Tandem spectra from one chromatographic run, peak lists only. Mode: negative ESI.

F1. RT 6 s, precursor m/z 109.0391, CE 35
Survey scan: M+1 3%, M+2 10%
52.327 67
93.420 81
100.527 100

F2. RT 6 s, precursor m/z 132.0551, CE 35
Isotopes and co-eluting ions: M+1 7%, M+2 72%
59.104 3
62.201 3
110.562 3
115.919 100

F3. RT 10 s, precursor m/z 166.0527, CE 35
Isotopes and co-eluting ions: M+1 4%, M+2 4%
79.956 35
80.964 3
166.053 100

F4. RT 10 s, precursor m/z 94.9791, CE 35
76.968 100
94.979 88

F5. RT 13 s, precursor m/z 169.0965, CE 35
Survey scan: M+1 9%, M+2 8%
71.012 6
82.028 3
125.096 5
169.097 100

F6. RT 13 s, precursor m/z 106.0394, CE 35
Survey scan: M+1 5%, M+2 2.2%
54.935 2
64.018 8
65.013 12
106.039 100

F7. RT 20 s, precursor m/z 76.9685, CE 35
59.966 1
76.968 100

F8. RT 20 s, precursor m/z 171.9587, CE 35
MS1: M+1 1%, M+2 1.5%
65.995 100
139.177 55

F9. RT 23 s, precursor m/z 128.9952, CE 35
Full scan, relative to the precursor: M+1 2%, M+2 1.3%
50.039 3
58.992 78
68.994 65
75.035 3
85.028 4
116.994 4
128.995 100

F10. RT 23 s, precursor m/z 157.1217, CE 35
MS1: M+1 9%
113.059 11
113.096 4
116.093 3
130.040 4
132.877 3
157.122 100

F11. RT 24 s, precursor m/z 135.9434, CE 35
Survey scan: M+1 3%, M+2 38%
108.940 3
109.940 100
135.943 52

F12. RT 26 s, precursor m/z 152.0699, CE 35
68.958 96
80.963 85
116.859 100
122.036 96

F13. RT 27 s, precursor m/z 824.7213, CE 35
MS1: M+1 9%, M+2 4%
149.822 20
328.883 22
351.012 24
381.977 25
382.392 20
424.755 26
451.098 23
471.911 23
506.830 37
612.795 100
718.753 34

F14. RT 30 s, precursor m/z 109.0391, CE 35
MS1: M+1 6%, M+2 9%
55.252 89
55.715 91
78.134 91
82.570 92
85.993 100
97.360 94
101.241 93

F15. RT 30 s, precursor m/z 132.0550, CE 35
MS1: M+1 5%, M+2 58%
82.040 3
102.020 3
115.919 100
116.927 4

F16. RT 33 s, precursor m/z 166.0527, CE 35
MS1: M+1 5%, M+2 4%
79.956 36
80.964 3
166.053 100

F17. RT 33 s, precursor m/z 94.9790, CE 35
76.968 100
94.979 93

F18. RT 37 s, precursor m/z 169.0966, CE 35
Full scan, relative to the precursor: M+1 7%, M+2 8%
71.012 9
81.952 2
88.063 2
125.095 4
140.070 2
169.097 100

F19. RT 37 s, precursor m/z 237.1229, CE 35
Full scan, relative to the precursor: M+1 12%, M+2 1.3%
54.938 2
104.074 2
115.127 2
147.836 2
166.055 2
173.846 2
193.133 16
224.951 2
237.123 100

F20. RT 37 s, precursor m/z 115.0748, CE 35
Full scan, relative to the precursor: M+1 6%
59.086 5
59.984 10
71.012 23
71.049 17
78.085 5
115.075 100

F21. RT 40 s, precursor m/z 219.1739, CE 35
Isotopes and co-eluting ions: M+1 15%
112.965 1
173.063 1
219.174 100

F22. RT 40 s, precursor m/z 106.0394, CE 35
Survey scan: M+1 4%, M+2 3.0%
53.082 2
56.034 2
64.018 9
65.013 11
69.014 2
106.039 100

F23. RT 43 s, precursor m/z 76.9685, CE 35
75.961 7
76.968 100

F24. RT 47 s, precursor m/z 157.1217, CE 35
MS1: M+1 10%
113.059 14
157.122 100

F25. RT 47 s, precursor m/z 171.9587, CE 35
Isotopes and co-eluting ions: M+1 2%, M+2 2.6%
65.995 97
108.983 100

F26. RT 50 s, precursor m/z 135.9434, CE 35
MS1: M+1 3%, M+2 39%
75.053 3
75.880 3
109.940 100
135.943 72

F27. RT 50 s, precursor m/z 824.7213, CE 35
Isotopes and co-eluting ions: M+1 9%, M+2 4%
192.176 23
215.111 21
243.064 24
443.089 25
463.855 25
506.824 38
612.791 100

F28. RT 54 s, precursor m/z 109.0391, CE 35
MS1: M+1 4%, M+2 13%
54.311 78
65.571 100
71.057 92
73.224 80

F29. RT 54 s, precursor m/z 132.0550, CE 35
53.688 4
54.274 3
66.387 3
66.523 4
106.549 4
115.919 100

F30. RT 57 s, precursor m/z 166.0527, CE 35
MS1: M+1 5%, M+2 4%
79.956 37
80.964 3
166.053 100

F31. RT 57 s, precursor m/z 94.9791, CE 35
76.968 100
94.979 84

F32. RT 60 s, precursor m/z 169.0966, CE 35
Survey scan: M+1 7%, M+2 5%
71.012 4
125.096 4
169.097 100

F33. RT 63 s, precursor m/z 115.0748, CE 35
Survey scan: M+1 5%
59.984 7
71.012 22
71.049 21
73.039 5
88.988 6
115.075 100

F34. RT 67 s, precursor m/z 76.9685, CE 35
59.966 1
76.968 100

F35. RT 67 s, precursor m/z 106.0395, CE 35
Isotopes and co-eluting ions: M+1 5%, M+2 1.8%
64.018 7
65.013 13
101.885 3
106.039 100

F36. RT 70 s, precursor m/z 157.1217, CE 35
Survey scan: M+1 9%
74.899 2
113.059 15
113.070 3
130.039 4
134.971 3
145.098 3
152.932 3
157.122 100

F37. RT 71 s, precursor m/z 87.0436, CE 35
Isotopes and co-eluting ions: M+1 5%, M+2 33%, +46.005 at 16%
53.146 5
62.404 6
63.191 5
87.043 100

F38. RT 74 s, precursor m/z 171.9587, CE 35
51.894 80
51.896 81
145.040 100

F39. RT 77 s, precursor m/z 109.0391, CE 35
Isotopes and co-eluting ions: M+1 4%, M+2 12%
52.792 46
54.524 43
54.675 47
61.894 48
69.529 49
83.048 55
91.184 100

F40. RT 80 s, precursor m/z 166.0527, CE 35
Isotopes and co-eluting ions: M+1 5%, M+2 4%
79.956 36
80.964 3
166.053 100

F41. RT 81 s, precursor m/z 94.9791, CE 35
76.968 100
94.979 77

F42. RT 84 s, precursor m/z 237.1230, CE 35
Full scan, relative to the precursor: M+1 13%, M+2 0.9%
75.988 2
92.126 2
98.061 2
104.098 2
136.093 2
166.053 2
193.133 17
237.123 100

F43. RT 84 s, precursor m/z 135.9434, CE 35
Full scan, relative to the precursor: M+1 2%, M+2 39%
109.940 100
120.939 3
135.943 65

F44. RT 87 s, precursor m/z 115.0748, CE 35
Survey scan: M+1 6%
71.012 18
71.049 12
90.902 6
97.930 8
111.846 6
115.075 100

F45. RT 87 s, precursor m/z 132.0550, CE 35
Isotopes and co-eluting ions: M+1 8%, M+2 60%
66.103 2
91.029 3
101.615 3
115.919 100

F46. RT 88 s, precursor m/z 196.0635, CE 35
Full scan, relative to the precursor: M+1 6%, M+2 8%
61.915 8
69.907 8
79.956 21
193.773 10
196.063 100

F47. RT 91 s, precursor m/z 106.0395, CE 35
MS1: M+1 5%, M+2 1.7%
54.058 1
64.018 8
65.013 12
76.081 2
106.040 100

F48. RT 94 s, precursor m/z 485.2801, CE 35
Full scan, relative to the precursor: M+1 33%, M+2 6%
53.918 1
53.921 5
469.248 1
485.280 100

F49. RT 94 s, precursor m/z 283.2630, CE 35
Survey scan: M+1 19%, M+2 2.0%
283.198 1
283.263 100
283.328 1

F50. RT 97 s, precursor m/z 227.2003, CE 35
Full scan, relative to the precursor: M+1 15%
227.200 100

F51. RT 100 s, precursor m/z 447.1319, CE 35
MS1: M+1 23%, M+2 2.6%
78.957 5
148.999 2
179.010 1
347.080 1
417.119 1
419.768 1
431.100 1
447.132 100

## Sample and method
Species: Mus musculus
Acquired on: Thermo Q Exactive Orbitrap
Genotype: wild type
Material: placenta
Method: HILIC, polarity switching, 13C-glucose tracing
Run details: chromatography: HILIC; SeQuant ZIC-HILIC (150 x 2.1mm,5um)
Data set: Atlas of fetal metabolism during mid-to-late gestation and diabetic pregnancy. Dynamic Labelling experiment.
